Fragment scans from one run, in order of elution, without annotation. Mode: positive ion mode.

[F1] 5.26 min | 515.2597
160.073[10]
244.921[8]
251.096[7]
252.966[7]
287.123[6]
327.200[7]
363.974[8]
379.133[7]
412.652[7]
435.523[9]
445.004[7]
492.219[7]
497.359[7]
512.228[7]
512.330[18]
513.292[8]
513.342[27]
515.258[100]

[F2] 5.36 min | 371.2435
97.094[7]
123.115[7]
127.114[12]
169.016[8]
180.043[11]
189.109[9]
202.111[7]
227.101[10]
231.079[8]
273.096[7]
283.167[7]
297.053[9]
299.160[8]
307.978[8]
310.984[8]
337.218[13]
357.986[8]
371.244[100]

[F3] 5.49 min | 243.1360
111.034[7]
127.048[6]
174.078[9]
179.101[8]
203.038[6]
209.981[10]
210.119[13]
210.249[8]
219.056[15]
225.110[9]
232.111[6]
243.136[100]

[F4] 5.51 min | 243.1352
140.996[9]
149.058[5]
152.986[11]
166.863[7]
177.923[6]
192.997[9]
203.060[7]
207.142[6]
214.026[6]
219.135[12]
219.996[8]
222.139[6]
225.048[9]
240.101[12]
243.134[100]

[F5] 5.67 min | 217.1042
113.054[6]
155.094[9]
156.062[7]
193.001[8]
215.051[4]
217.105[100]

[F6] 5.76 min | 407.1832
225.036[7]
263.083[9]
276.154[6]
310.263[6]
341.229[9]
358.763[7]
365.139[7]
375.089[9]
379.890[6]
383.151[7]
387.242[6]
401.175[12]
404.735[7]
405.175[26]
405.218[14]
405.259[12]
405.290[8]
407.184[100]

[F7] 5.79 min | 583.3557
89.058[8]
111.078[7]
133.085[13]
291.157[9]
292.990[7]
308.276[8]
353.254[7]
399.211[7]
428.253[9]
435.351[6]
510.002[7]
551.226[7]
552.149[7]
569.326[6]
580.355[15]
580.854[8]
581.371[8]
583.357[100]

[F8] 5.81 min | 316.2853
88.074[28]
106.085[96]
107.090[15]
111.978[5]
145.041[6]
160.988[6]
206.040[5]
215.045[5]
250.946[5]
254.239[3]
255.240[10]
256.221[6]
257.239[5]
280.174[5]
303.128[5]
314.221[5]
316.286[100]

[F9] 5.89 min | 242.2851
142.091[5]
206.107[5]
218.132[7]
242.282[100]

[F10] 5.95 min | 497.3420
172.151[10]
184.075[9]
237.083[7]
307.262[7]
322.259[7]
350.934[9]
359.219[8]
401.202[9]
410.059[9]
411.267[8]
433.176[16]
449.193[8]
471.235[9]
476.337[7]
494.286[24]
494.784[8]
495.325[18]
497.343[100]

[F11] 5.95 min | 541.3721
99.080[7]
125.093[6]
159.027[7]
227.129[10]
241.015[6]
311.201[13]
357.111[7]
398.216[9]
419.363[7]
461.118[8]
491.213[7]
510.151[7]
525.127[8]
538.324[8]
538.813[7]
539.327[19]
539.828[7]
541.373[100]

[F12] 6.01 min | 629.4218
199.053[11]
236.947[11]
251.172[9]
267.161[14]
272.126[12]
277.002[9]
287.133[11]
345.182[11]
481.286[10]
490.154[10]
504.158[10]
534.112[11]
543.692[11]
622.379[10]
626.393[16]
626.886[10]
627.417[10]
629.427[100]
